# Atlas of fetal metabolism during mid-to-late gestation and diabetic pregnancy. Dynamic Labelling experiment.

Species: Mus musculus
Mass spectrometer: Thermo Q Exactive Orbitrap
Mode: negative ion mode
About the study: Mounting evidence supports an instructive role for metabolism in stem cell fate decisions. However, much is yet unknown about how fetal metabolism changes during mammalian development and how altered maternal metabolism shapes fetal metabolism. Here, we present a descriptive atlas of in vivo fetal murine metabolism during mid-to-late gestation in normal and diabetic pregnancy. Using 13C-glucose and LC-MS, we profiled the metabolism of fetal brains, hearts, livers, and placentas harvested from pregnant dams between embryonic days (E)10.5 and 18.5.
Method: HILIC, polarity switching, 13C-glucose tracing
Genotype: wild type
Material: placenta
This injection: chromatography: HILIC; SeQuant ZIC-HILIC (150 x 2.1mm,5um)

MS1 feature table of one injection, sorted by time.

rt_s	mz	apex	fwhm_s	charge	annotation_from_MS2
96	485.2806	6.4e6	13	1
99	283.2633	1.3e7	9	1
99	281.2477	6.6e6	9	1
99	311.1676	3.8e6	13	1
99	303.2319	2.7e6	9	1
99	325.1831	2.3e6	13	1
99	327.2318	2.2e6	13	1
99	297.1519	1.8e6	13	-
99	885.5466	7.8e5	15	1
99	339.1986	5.4e5	13	-
99	265.1471	5.0e5	13	-
99	329.2475	3.5e5	9	-
99	834.5255	2.7e5	13	1
102	227.2005	1.8e8	12	1
102	255.2320	2.8e7	12	1
102	279.2320	4.9e6	9	1
102	447.1326	2.0e6	12	1
102	253.2163	1.4e6	12	1
102	213.1848	8.2e5	9	-
102	241.2162	7.6e5	12	-
102	269.2478	4.4e5	12	-
102	271.2270	3.9e5	12	-
102	291.1237	3.6e5	9	2
102	327.1625	2.8e5	12	-
102	277.2163	2.7e5	9	-
102	269.2113	2.7e5	12	-
102	555.2704	2.6e5	12	-
105	280.2636	3.5e7	9	1
105	278.2481	4.1e6	9	1
105	193.0891	2.2e6	9	-
105	199.1691	1.5e6	12	1
105	282.2793	1.0e6	9	-
105	842.5528	8.0e5	15	1
105	185.1534	7.6e5	12	-
105	818.5531	5.2e5	12	1
105	248.0791	4.9e5	12	-
105	870.5839	3.1e5	19	1
105	866.5526	2.9e5	12	1
105	408.2050	2.8e5	12	-
108	157.1220	2.4e6	9	-
108	619.2868	2.0e6	9	1
108	254.2480	2.0e6	12	1
108	763.5585	1.0e6	16	1
108	171.1377	9.2e5	12	-
108	599.3182	8.4e5	9	-
108	292.2274	5.1e5	9	-
108	205.1586	3.7e5	12	-
108	820.5679	3.3e5	19	1
108	761.5427	3.0e5	13	1
108	253.1436	2.6e5	15	-
111	201.0215	8.5e5	9	-
111	480.3080	8.5e5	13	1
111	436.2818	8.4e5	10	-
111	165.0395	3.0e5	13	-
111	571.2868	3.0e5	13	-
111	417.1543	2.4e5	13	-
115	556.3236	1.2e7	9	1
115	584.3549	5.8e6	13	1
115	409.2347	4.7e6	9	-
115	199.0058	4.3e6	13	1
115	143.1063	2.1e6	13	1
115	437.2661	1.8e6	13	1
115	580.3237	1.6e6	9	-
115	582.3395	1.5e6	13	-
115	361.2009	1.4e6	9	-
115	604.3236	1.3e6	13	-
115	435.2503	1.3e6	13	-
115	452.2769	7.7e5	13	-
115	328.2483	6.2e5	13	-
115	433.2346	5.1e5	13	-
115	343.1902	4.3e5	13	-
115	119.0487	4.0e5	13	-
115	457.2344	3.3e5	10	-
115	200.1280	2.9e5	16	-
118	129.0906	1.4e6	13	-
118	514.2823	1.2e6	10	-
118	345.2059	7.3e5	13	-
118	242.1751	4.1e5	16	-
118	148.9511	3.9e5	13	-
118	171.1013	3.5e5	13	-
118	225.1849	2.8e5	13	-
121	129.0543	7.7e6	10	-
121	115.0750	2.5e6	13	-
121	313.1185	1.2e6	10	-
121	135.0437	8.7e5	22	-
121	483.1145	6.3e5	13	-
121	257.1749	3.2e5	16	-
121	157.0856	2.8e5	13	-
121	192.0654	2.3e5	13	-
124	190.0531	1.1e6	10	-
124	186.1123	5.5e5	13	-
124	194.9046	2.7e5	23	-
124	188.0916	2.6e5	10	-
128	178.0496	5.7e5	29	1
128	172.9566	2.7e5	91	-
131	172.9901	7.5e6	10	1
137	148.9995	3.4e5	13	-
144	121.0281	6.7e6	26	1
144	117.0543	2.7e5	42	1
144	134.0458	2.7e5	26	1
150	188.9850	1.8e6	10	-
154	125.0342	3.7e5	36	1
163	194.0116	1.2e6	33	1
186	204.0654	7.9e5	19	1
192	189.0326	3.6e5	42	-
196	111.0186	1.2e6	29	1
199	212.0011	4.6e6	13	1
202	87.0073	4.9e5	29	1
212	89.0229	5.5e5	13	-
212	134.0458	3.8e5	39	1
215	110.9743	5.5e5	13	-
218	218.1023	2.3e6	61	1
218	189.0028	9.9e5	19	1
218	117.0179	4.4e5	19	1
221	166.0166	7.9e6	29	1
221	130.0495	2.5e5	45	-
224	103.0386	8.2e5	19	-
224	196.0272	5.6e5	29	1
231	181.0493	1.6e6	23	1
231	84.9498	5.2e5	13	-
231	112.0501	2.5e5	26	-
234	190.0707	2.4e5	55	1
237	178.0165	4.6e5	29	1
237	111.0185	3.8e5	29	-
241	92.0330	9.0e6	13	-
241	89.0197	1.1e6	17	-
241	103.0386	9.8e5	26	1
241	89.0188	4.5e5	23	-
244	89.0229	1.7e8	17	1
244	164.0703	7.2e6	23	1
244	270.9745	9.3e5	26	-
244	147.0437	5.2e5	23	1
244	243.0611	2.4e5	26	1
247	187.0406	2.8e7	23	1
247	186.0442	6.9e6	23	1
247	190.0506	2.1e6	23	1
247	221.0111	2.1e6	19	1
247	89.0204	9.8e5	29	-
247	87.0074	6.7e5	29	-
247	189.0542	5.0e5	23	-
247	115.0190	4.6e5	26	-
247	298.9886	2.4e5	19	-
250	288.9850	2.7e5	23	-
250	292.1392	2.5e5	39	-
250	269.9782	2.4e5	26	-
254	135.0297	1.1e6	23	1
254	89.0259	9.9e5	19	-
254	89.0269	3.8e5	26	-
254	89.0278	2.5e5	23	-
263	152.0008	7.3e6	22	1
263	193.0704	1.1e6	29	1
263	217.0818	8.0e5	38	1
263	142.0858	2.8e5	29	1
273	130.0858	2.3e7	34	1
273	207.0763	2.8e5	19	-
273	144.0440	2.5e5	22	-
273	146.0596	2.5e5	22	1
276	111.0186	9.5e5	18	1
276	155.0083	3.5e5	18	1
279	128.0339	1.2e7	18	1
279	160.0601	1.1e6	15	1
282	267.0726	2.9e6	28	1
282	169.0969	1.7e6	34	1
282	184.0966	1.3e6	25	1
282	159.0760	4.3e5	21	1
288	178.0707	1.8e6	31	1
291	116.0702	1.3e7	31	1
291	94.9792	2.1e6	79	-
291	187.0711	4.0e5	34	1
291	74.0233	3.3e5	28	-
291	102.0546	3.0e5	34	-
294	148.0423	7.9e6	18	1
294	146.0444	4.4e6	28	1
294	116.0339	6.7e5	28	1
294	189.0867	2.7e5	28	1
294	119.0335	2.3e5	25	-
297	189.0392	1.3e6	19	1
297	142.9971	4.5e5	19	-
297	173.0078	3.2e5	19	1
301	203.0814	6.6e6	19	1
301	124.9900	3.8e6	19	1
304	225.0634	4.8e5	13	1
310	163.0599	9.7e5	26	1
310	75.0074	2.4e5	19	-
313	129.0179	5.1e6	20	1
313	191.0185	3.3e6	20	1
313	372.9694	8.1e5	20	1
313	294.9924	7.5e5	26	1
320	166.0530	4.0e6	92	-
320	151.0248	2.1e6	20	1
323	243.0613	1.2e6	23	1
323	146.0809	2.8e5	23	-
327	122.9743	3.9e5	62	-
327	173.0554	2.4e5	23	1
330	116.0702	9.5e6	20	1
330	152.9944	8.5e5	20	1
333	172.9566	3.6e5	53	-
337	154.9459	2.6e5	53	-
340	105.0179	4.2e5	17	-
347	254.0331	5.8e5	20	1
347	282.0835	5.4e5	23	1
347	170.9955	3.3e5	46	-
350	114.0546	6.1e6	23	1
350	300.0385	2.1e6	36	1
350	226.0379	9.0e5	20	1
350	212.0222	5.6e5	16	-
350	196.0273	4.8e5	30	1
350	166.0166	4.6e5	20	-
350	202.0473	4.5e5	16	1
350	151.0597	4.0e5	23	1
350	88.0390	3.6e5	23	-
350	168.0764	3.4e5	20	1
353	383.1211	6.0e5	13	1
353	226.9952	5.7e5	16	1
353	270.0645	5.0e5	22	1
353	391.1531	4.2e5	16	1
353	187.1075	3.2e5	19	1
356	180.0652	8.6e6	16	1
356	101.0230	2.6e6	10	-
356	341.1705	1.1e6	16	1
356	295.0831	3.2e5	13	-
356	361.0059	2.6e5	13	-
360	94.9792	2.3e6	71	-
360	89.0230	1.5e6	56	-
360	339.1090	7.8e5	16	-
360	360.1289	5.6e5	16	-
360	71.0124	2.4e5	13	-
363	283.0289	6.1e5	19	1
366	349.1603	2.6e5	18	1
366	159.0760	2.4e5	15	-
369	367.1041	2.7e7	18	1
369	366.1076	6.5e6	18	-
369	111.0185	8.6e5	21	1
369	287.0512	7.9e5	18	1
369	85.0281	5.0e5	40	-
369	99.0437	4.2e5	18	-
369	103.0022	3.9e5	21	-
369	544.3068	3.7e5	21	1
372	101.0230	1.1e7	23	1
372	222.0972	2.9e6	24	1
372	173.0918	2.7e6	18	1
372	262.1287	1.7e6	21	1
372	164.0372	1.6e6	15	-
372	113.0229	1.5e6	21	1
372	73.0281	8.9e5	21	1
372	344.1007	7.5e5	15	1
372	71.0124	7.1e5	20	1
372	80.9154	6.6e5	12	-
372	160.0964	6.5e5	24	1
372	163.0233	5.3e5	18	1
372	260.9793	5.2e5	12	-
372	258.9813	4.9e5	12	-
372	83.0124	4.4e5	27	1
372	133.0128	3.1e5	21	-
372	353.1554	2.3e5	15	-
375	179.0548	2.7e6	30	1
375	161.0441	8.2e5	24	1
375	143.0335	3.7e5	27	1
377	158.1172	2.2e6	23	1
377	518.2830	2.6e5	15	-
377	315.0922	2.4e5	17	1
377	191.0548	2.4e5	21	-
380	135.0284	3.0e7	21	1
380	323.0779	1.1e7	15	1
380	215.0316	8.9e6	18	1
380	322.0816	3.0e6	15	-
380	146.0808	2.8e6	15	1
380	279.0520	2.5e6	12	1
380	196.0733	1.9e6	12	1
380	211.0001	1.2e6	18	1
380	278.0556	6.3e5	12	-
380	144.1015	2.9e5	24	1
380	102.0546	2.8e5	25	-
383	167.0197	1.6e7	15	1
383	197.8067	5.8e5	16	-
383	335.0490	5.0e5	13	-
383	75.0073	4.8e5	21	-
383	195.8096	4.2e5	16	-
383	149.0440	3.2e5	25	-
383	199.8038	3.0e5	16	-
387	245.0423	4.5e6	13	1
387	89.0230	2.6e6	31	-
387	129.0179	2.6e6	41	1
387	173.0078	2.1e6	16	1
387	165.0390	1.3e6	28	1
387	142.9972	1.3e6	22	1
387	283.0290	1.1e6	13	-
387	246.0562	9.2e5	13	1
387	99.0073	8.7e5	16	-
387	174.0394	8.4e5	16	1
387	217.0472	7.5e5	16	-
387	208.9847	6.8e5	19	1
387	92.9266	5.5e5	13	-
387	196.0637	5.0e5	13	-
387	239.0026	4.6e5	13	-
387	226.0113	4.5e5	16	-
387	117.0179	3.8e5	25	-
387	94.9236	3.8e5	13	-
387	379.0677	3.5e5	13	-
387	226.0379	3.5e5	19	-
387	369.1195	3.5e5	16	1
387	319.0053	3.1e5	13	-
387	325.0936	3.0e5	13	-
387	96.9683	2.7e5	16	-
387	134.8932	2.6e5	13	-
387	219.0444	2.6e5	13	-
387	282.0327	2.4e5	13	-
390	226.9954	5.8e6	16	1
390	145.0128	2.5e6	13	1
390	157.0353	1.9e6	13	-
390	111.0073	7.4e5	19	1
390	87.0073	4.3e5	40	-
390	258.9202	4.1e5	13	-
390	377.0843	4.0e5	17	-
390	208.9335	3.7e5	13	-
390	114.0294	3.1e5	13	-
390	312.9074	2.9e5	13	-
393	181.0705	7.8e5	20	1
393	139.9831	5.2e5	13	-
400	181.0276	7.4e5	23	-
403	242.0331	1.1e7	16	1
403	280.1029	2.6e6	13	1
403	250.0923	1.1e6	16	1
403	160.0601	1.0e6	16	-
403	170.9955	3.9e5	38	-
403	189.0028	3.3e5	26	-
403	286.1232	2.7e5	13	-
403	551.1380	2.5e5	13	-
406	308.0978	2.5e7	16	1
406	118.0496	9.3e6	16	1
406	617.2025	2.0e6	13	1
406	290.0874	1.2e6	16	1
406	170.0445	8.4e5	16	-
406	298.1134	7.2e5	19	1
406	449.1375	5.2e5	13	-
406	639.1844	5.0e5	13	-
406	322.0940	4.3e5	13	-
406	500.1242	3.1e5	13	-
406	259.0903	3.1e5	13	-
406	306.0993	3.1e5	19	-
406	74.0234	2.8e5	16	-
406	625.1886	2.8e5	13	-
406	330.0797	2.4e5	19	-
406	72.0077	2.3e5	13	-
409	195.0497	6.1e7	16	1	C6H12O7 [M-H]-
409	383.0989	6.9e6	16	1
409	399.0936	2.8e6	13	-
409	382.1026	1.7e6	16	-
409	177.0391	1.1e6	16	1
409	299.0238	1.1e6	13	-
409	512.1407	7.4e5	10	-
409	496.1461	7.4e5	16	1
409	398.0974	7.0e5	13	-
409	377.0008	5.7e5	13	-
409	389.1191	5.7e5	19	-
409	443.1197	5.4e5	13	-
409	119.0335	3.9e5	25	-
409	395.0623	2.9e5	13	-
409	298.0276	2.5e5	13	-
412	331.0707	3.8e6	12	1
412	288.1193	1.1e6	15	1
412	272.0880	8.3e5	12	1
412	211.0002	4.7e5	12	-
412	283.0289	4.5e5	22	-
412	71.0124	4.0e5	19	-
412	176.0427	2.9e5	12	-
412	361.0059	2.8e5	25	-
416	154.0608	2.0e7	12	1
416	165.0391	4.8e6	15	1
416	94.9792	2.6e6	47	-
416	88.0389	1.1e6	9	-
416	353.0882	1.1e6	15	1
416	113.0230	1.1e6	15	1
416	547.1668	6.0e5	15	-
416	427.1246	5.9e5	18	1
416	316.1144	3.3e5	12	-
416	137.0342	2.6e5	15	-
419	367.1039	9.0e6	18	1
419	366.1076	2.2e6	21	-
419	215.0316	2.1e6	18	1
419	373.1240	1.5e6	21	1
419	242.0789	9.8e5	28	-
419	433.1118	8.9e5	15	1
419	231.0975	5.2e5	15	-
419	372.1288	3.2e5	15	-
419	352.0920	3.2e5	15	-
419	328.1155	2.9e5	24	-
419	397.0778	2.7e5	28	1
422	130.0495	1.5e6	21	1
422	294.0279	3.7e5	15	-
422	256.0487	3.6e5	21	-
425	171.0051	9.7e6	27	1
425	79.9556	2.6e6	12	-
425	124.0097	1.6e6	24	1
425	304.0698	4.9e5	18	-
425	316.0332	4.8e5	18	-
425	124.0146	2.8e5	21	-
428	124.0059	3.5e8	15	1
428	88.0389	1.3e7	18	1
428	125.0092	7.5e6	15	-
